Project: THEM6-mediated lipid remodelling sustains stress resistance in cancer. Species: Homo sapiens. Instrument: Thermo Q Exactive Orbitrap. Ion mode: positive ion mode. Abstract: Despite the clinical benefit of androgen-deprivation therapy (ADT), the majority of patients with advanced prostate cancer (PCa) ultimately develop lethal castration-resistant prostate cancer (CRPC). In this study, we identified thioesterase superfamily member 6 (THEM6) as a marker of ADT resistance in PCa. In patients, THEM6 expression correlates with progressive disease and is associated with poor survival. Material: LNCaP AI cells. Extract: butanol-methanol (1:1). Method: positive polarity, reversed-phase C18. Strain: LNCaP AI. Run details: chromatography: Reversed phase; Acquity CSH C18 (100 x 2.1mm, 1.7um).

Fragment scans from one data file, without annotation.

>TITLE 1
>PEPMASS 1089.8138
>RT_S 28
(1085.164,1000)
(590.371,903)
(827.561,853)
END

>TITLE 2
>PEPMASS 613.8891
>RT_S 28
(415.255,1000)
(503.305,759)
(459.281,657)
(547.337,598)
(553.444,538)
(421.788,452)
END

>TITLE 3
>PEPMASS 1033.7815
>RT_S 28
(441.271,1000)
(485.299,899)
(1030.633,885)
(898.557,711)
(415.257,682)
(503.310,621)
(696.432,571)
(740.473,530)
(458.300,509)
(553.381,429)
END

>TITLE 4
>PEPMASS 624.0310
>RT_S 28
(415.256,1000)
(459.283,925)
(503.309,809)
(591.367,464)
(547.336,407)
(485.299,287)
(487.958,249)
(471.143,225)
(502.325,211)
(508.544,208)
(606.363,199)
END

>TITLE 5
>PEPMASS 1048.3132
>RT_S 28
(1004.621,1000)
(854.535,909)
(441.272,866)
(591.361,794)
(899.543,787)
(485.295,748)
(590.379,742)
(458.299,724)
(503.309,689)
(766.483,626)
(898.567,622)
(459.289,594)
(992.941,588)
(741.453,528)
(547.350,502)
(608.393,451)
END

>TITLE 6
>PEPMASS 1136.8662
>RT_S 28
(441.271,1000)
(986.607,582)
(1030.629,439)
(617.376,387)
(485.296,384)
(784.488,357)
(724.461,352)
(459.280,340)
(678.427,325)
(960.614,312)
(1031.614,310)
(634.399,309)
(766.483,309)
(503.312,303)
(1074.662,290)
(539.296,267)
(458.296,261)
END

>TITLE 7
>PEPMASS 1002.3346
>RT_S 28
(414.271,1000)
(459.281,877)
(916.572,726)
(441.267,696)
(898.564,696)
(439.250,640)
(529.320,624)
(415.255,613)
(722.455,611)
(957.460,605)
(969.595,577)
(503.308,576)
(679.408,572)
(552.928,513)
(495.152,486)
(492.332,481)
END

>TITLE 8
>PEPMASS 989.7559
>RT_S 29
(441.271,1000)
(415.256,506)
(855.520,419)
(986.625,417)
(414.271,404)
(678.433,395)
(810.507,394)
(943.580,383)
(591.362,372)
(503.310,371)
(942.576,367)
(485.300,353)
(459.282,341)
(458.297,335)
(766.477,317)
(661.403,306)
(784.501,294)
(532.338,283)
(898.545,275)
(548.335,261)
(520.339,252)
END

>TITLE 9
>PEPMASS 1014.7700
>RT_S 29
(855.524,1000)
(872.546,783)
(943.064,657)
(810.519,626)
(502.327,587)
(644.155,573)
(591.357,561)
(835.520,553)
END

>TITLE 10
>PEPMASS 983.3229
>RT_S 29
(485.296,1000)
(459.284,931)
(415.256,502)
(441.271,491)
(899.552,468)
(828.518,465)
(960.590,410)
(767.486,392)
(942.578,379)
(872.557,352)
(547.335,347)
(573.344,343)
(750.464,336)
(916.575,334)
(855.541,311)
(458.296,306)
(873.551,303)
(811.500,300)
(624.880,292)
(591.359,286)
(696.455,274)
(439.258,272)
END

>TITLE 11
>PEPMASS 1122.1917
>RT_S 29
(441.271,1000)
(1118.700,412)
(1074.654,327)
(546.350,314)
(855.531,308)
(723.446,296)
(899.551,289)
(502.323,271)
(415.257,267)
(459.283,253)
(943.573,253)
(986.617,252)
(854.541,248)
(811.507,247)
(635.388,241)
(529.323,239)
(766.484,237)
(458.297,233)
(987.600,231)
(705.425,225)
(819.510,220)
(590.371,214)
END

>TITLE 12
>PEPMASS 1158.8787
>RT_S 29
(441.271,1000)
(1119.710,420)
(485.298,387)
(987.611,381)
(1075.651,366)
(414.270,324)
(458.298,321)
(788.293,309)
(634.401,294)
(986.620,294)
(502.323,290)
(547.338,286)
(535.175,274)
(751.436,270)
(634.538,251)
END

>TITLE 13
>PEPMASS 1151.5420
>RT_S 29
(441.268,1000)
(855.510,654)
(854.528,625)
(547.336,605)
(866.094,596)
(617.383,562)
END

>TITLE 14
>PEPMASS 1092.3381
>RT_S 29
(1030.644,1000)
(441.269,955)
(942.584,905)
(485.298,889)
(855.526,847)
(414.272,818)
(459.287,783)
(1031.632,700)
(722.457,695)
(529.328,685)
(458.297,669)
(793.487,663)
(547.334,641)
(987.602,639)
(591.370,630)
(573.348,629)
(617.379,603)
(679.421,584)
(961.602,527)
(767.471,511)
END

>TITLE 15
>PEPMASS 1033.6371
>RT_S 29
(441.272,1000)
(415.255,968)
(899.557,926)
(1030.638,919)
(986.617,896)
(502.323,556)
(634.404,545)
(1031.628,543)
(942.590,528)
(635.397,504)
(661.403,501)
(590.374,484)
(459.283,443)
(854.530,438)
(573.354,437)
(723.444,420)
(617.378,382)
(916.577,382)
(722.453,379)
(1004.615,375)
(485.297,340)
(811.502,339)
END

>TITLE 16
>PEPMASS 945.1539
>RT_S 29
(415.256,1000)
(441.270,788)
(810.506,782)
(573.348,730)
(485.298,701)
(767.469,673)
(943.566,588)
(414.270,444)
(459.282,440)
(547.340,439)
(855.521,409)
(502.323,402)
(546.350,382)
(635.386,356)
(617.375,337)
(696.441,333)
(503.311,332)
(784.495,323)
(591.360,320)
(766.483,311)
(529.323,310)
(811.494,306)
END

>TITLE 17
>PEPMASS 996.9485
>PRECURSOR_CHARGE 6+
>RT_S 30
(1031.627,1000)
(485.298,949)
(1620.983,919)
(2171.267,889)
(2681.245,846)
(1030.638,833)
(1400.857,821)
(573.350,818)
(441.270,815)
(4648.243,808)
(811.495,787)
(635.384,783)
(899.552,781)
(4818.000,771)
(1272.455,762)
(1048.663,746)
(1004.627,729)
(546.347,723)
(1119.690,717)
(1251.780,708)
(696.443,700)
(1605.027,679)
END

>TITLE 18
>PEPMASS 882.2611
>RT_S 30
(503.311,1000)
(855.516,979)
(441.271,975)
(415.257,964)
(547.336,939)
(722.457,753)
(872.540,750)
(502.326,724)
(529.327,675)
(414.273,663)
(546.351,597)
(591.362,587)
(696.431,586)
(417.365,506)
(514.388,456)
END

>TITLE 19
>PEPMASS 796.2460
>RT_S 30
(503.313,1000)
(502.318,473)
(415.259,469)
(679.418,461)
(459.284,441)
(740.473,421)
(441.269,387)
(696.433,348)
(576.201,302)
(652.414,296)
(627.131,264)
(547.343,259)
END

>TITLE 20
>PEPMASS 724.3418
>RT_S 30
(415.255,1000)
(528.750,774)
(503.309,758)
(459.283,629)
(591.360,388)
(547.338,359)
(635.388,326)
(619.558,237)
(441.273,213)
(502.321,202)
(573.350,197)
(539.178,185)
(439.254,180)
(546.354,172)
END

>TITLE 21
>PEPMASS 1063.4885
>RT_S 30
(441.270,1000)
(485.299,567)
(942.596,549)
(529.324,513)
(617.373,470)
(749.450,464)
(502.323,431)
(986.616,428)
(414.270,420)
(960.600,406)
(987.607,400)
(634.404,393)
(1031.636,392)
(784.496,391)
(722.453,363)
(828.519,338)
(503.315,269)
(421.245,256)
(458.300,252)
END

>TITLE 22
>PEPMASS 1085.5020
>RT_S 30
(441.271,1000)
(1075.654,822)
(1048.668,536)
(1030.645,509)
(529.324,492)
(485.300,454)
(942.582,390)
(617.378,364)
(784.496,364)
(590.380,347)
(960.585,343)
(546.351,332)
(855.539,314)
(749.456,305)
(696.443,299)
(986.610,296)
(810.508,275)
(573.354,273)
(458.301,267)
(415.257,255)
(544.588,219)
END

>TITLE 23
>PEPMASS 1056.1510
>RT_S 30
(916.576,1000)
(441.270,587)
(485.299,491)
(854.531,464)
(723.439,452)
(546.344,417)
(686.920,389)
(503.314,381)
(590.388,375)
(810.519,355)
(1011.574,351)
(458.299,305)
END

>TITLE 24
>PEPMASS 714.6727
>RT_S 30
(415.256,1000)
(518.794,929)
(503.309,810)
(459.279,788)
(679.416,673)
(546.348,579)
END

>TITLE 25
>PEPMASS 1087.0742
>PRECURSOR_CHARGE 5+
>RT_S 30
(1642.741,1000)
(1400.821,827)
(1823.636,771)
(696.048,761)
(397.242,742)
(710.105,705)
END

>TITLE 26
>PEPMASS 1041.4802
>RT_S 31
(441.271,1000)
(485.297,846)
(916.574,824)
(987.613,782)
(942.584,770)
(767.473,769)
(679.418,765)
(811.508,760)
(1030.655,706)
(960.601,646)
(414.274,628)
(617.376,615)
(443.287,592)
(899.531,584)
(943.581,575)
(868.537,543)
(458.296,532)
(855.534,518)
(793.481,489)
(459.284,447)
(483.009,427)
(555.351,386)
END

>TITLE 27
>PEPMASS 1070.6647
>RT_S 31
(441.269,1000)
(459.282,962)
(617.380,900)
(573.349,882)
(942.591,854)
(414.271,760)
(987.602,759)
(529.326,711)
(1030.635,656)
(485.299,655)
(767.473,626)
(678.423,607)
(837.505,586)
(679.417,574)
(458.298,573)
(810.494,569)
(1031.624,564)
(502.321,522)
(741.190,501)
(503.309,494)
(635.387,483)
(547.334,467)
END

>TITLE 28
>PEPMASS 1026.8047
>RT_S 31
(441.273,1000)
(415.258,377)
(898.564,359)
(529.323,353)
(414.273,349)
(591.363,345)
(485.297,344)
(707.447,342)
(810.518,316)
(459.283,287)
(590.382,285)
(1004.626,277)
(1026.814,265)
(547.344,263)
(855.524,247)
(439.254,242)
(854.552,211)
(458.297,209)
(507.384,206)
END

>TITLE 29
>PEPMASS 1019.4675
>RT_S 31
(485.294,1000)
(960.581,903)
(943.571,810)
(441.269,773)
(986.600,721)
(916.578,709)
(635.396,575)
(962.102,551)
(635.554,538)
(661.399,535)
(503.310,523)
(530.337,478)
(838.461,474)
(745.160,458)
(443.285,453)
END

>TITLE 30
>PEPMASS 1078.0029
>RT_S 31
(441.273,1000)
(942.586,995)
(854.537,963)
(485.296,886)
(1004.607,859)
(855.521,804)
(987.601,772)
(414.271,730)
(487.310,729)
(899.561,649)
(766.479,624)
(503.313,615)
(793.494,542)
(547.337,541)
(463.799,492)
(502.324,450)
END
